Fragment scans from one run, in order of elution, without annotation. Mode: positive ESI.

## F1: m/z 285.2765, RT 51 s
m/z|RelativeIntensity [%]
103.0371|27
103.0735|38
113.0643|32
125.0995|23
128.9487|28
129.0933|24
135.1185|23
139.1459|31
150.9880|24
153.1282|22
164.9891|24
167.1410|34
178.1574|28
181.0943|21
189.9722|26
195.1868|38
198.9363|35
215.1921|23
223.2515|29
229.2147|23
229.9717|26
285.2785|100

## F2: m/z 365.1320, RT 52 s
m/z|RelativeIntensity [%]
251.2787|4
281.1796|13
287.0808|17
299.8558|6
301.0046|10
301.3120|2
304.3113|8
306.2274|18
336.8911|10
351.0241|11
365.1317|100

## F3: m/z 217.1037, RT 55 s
m/z|RelativeIntensity [%]
109.0976|30
113.9633|34
154.9287|41
155.0699|36
175.0704|42
188.9671|25
193.1537|14
197.0485|37
204.0666|41
204.1889|5
217.1069|100

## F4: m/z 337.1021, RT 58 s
m/z|RelativeIntensity [%]
149.8382|15
225.1138|26
262.9939|21
276.0632|16
313.2187|20
335.2671|21
337.1069|100

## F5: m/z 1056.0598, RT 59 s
m/z|RelativeIntensity [%]
316.7898|41
327.7729|14
632.7682|28
654.2404|6
704.7648|25
716.1068|42
716.9325|30
773.8922|26
799.9539|15
840.6808|21
867.9872|14
894.9379|31
922.0468|31
943.9985|100
944.1035|26
946.0247|26
1021.9354|23
1029.0420|38

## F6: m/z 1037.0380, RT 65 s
m/z|RelativeIntensity [%]
294.1000|3
334.9749|24
408.0357|6
488.4779|14
527.7997|14
575.8661|21
697.5861|23
709.2361|17
784.7762|19
835.8339|26
841.0380|16
937.2872|3
943.9858|100
945.0081|24
946.0013|18
961.9456|4

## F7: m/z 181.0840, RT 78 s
m/z|RelativeIntensity [%]
97.0672|56
107.9283|73
139.9687|65
141.9547|100
144.0003|64
145.0124|71
159.9723|56
160.9718|36
161.9404|27
177.9713|43

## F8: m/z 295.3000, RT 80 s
m/z|RelativeIntensity [%]
76.9642|6
84.9395|39
158.9756|40
160.1371|32
161.0299|10
161.1411|38
205.9075|30
233.2245|36
239.2393|18
249.0371|40
257.2066|26
257.2485|100
275.2734|28
277.1556|32

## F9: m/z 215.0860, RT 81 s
m/z|RelativeIntensity [%]
125.9892|65
159.1388|77
171.0098|90
171.0307|100
185.9338|81
193.9845|38
194.0039|83
199.9509|77
215.0869|79

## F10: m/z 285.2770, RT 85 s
m/z|RelativeIntensity [%]
97.1026|49
106.0875|40
111.1152|40
117.0802|66
122.9318|71
137.1295|48
145.1236|57
153.1331|40
175.0206|46
205.1915|44
215.2096|47
215.9226|43
219.1900|46
223.2009|43
233.2095|54
238.9802|54
243.2323|41
244.2363|47
263.0006|40
268.2654|41
272.9637|48
285.2761|100

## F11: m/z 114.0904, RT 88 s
m/z|RelativeIntensity [%]
82.2735|7
86.4393|50
89.2955|12
114.0902|100

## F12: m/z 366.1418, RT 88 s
m/z|RelativeIntensity [%]
166.1671|33
204.1378|100
225.1019|79
238.9462|83
299.1461|48
304.0682|79
325.0044|62
337.0882|58

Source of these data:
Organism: Homo sapiens
Acquired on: maXis
Preparation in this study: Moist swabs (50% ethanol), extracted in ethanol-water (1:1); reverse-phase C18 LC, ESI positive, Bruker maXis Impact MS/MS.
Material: skin swab
Clinical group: healthy
Method: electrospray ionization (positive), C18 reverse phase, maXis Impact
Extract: ethanol-water (1:1)
Title: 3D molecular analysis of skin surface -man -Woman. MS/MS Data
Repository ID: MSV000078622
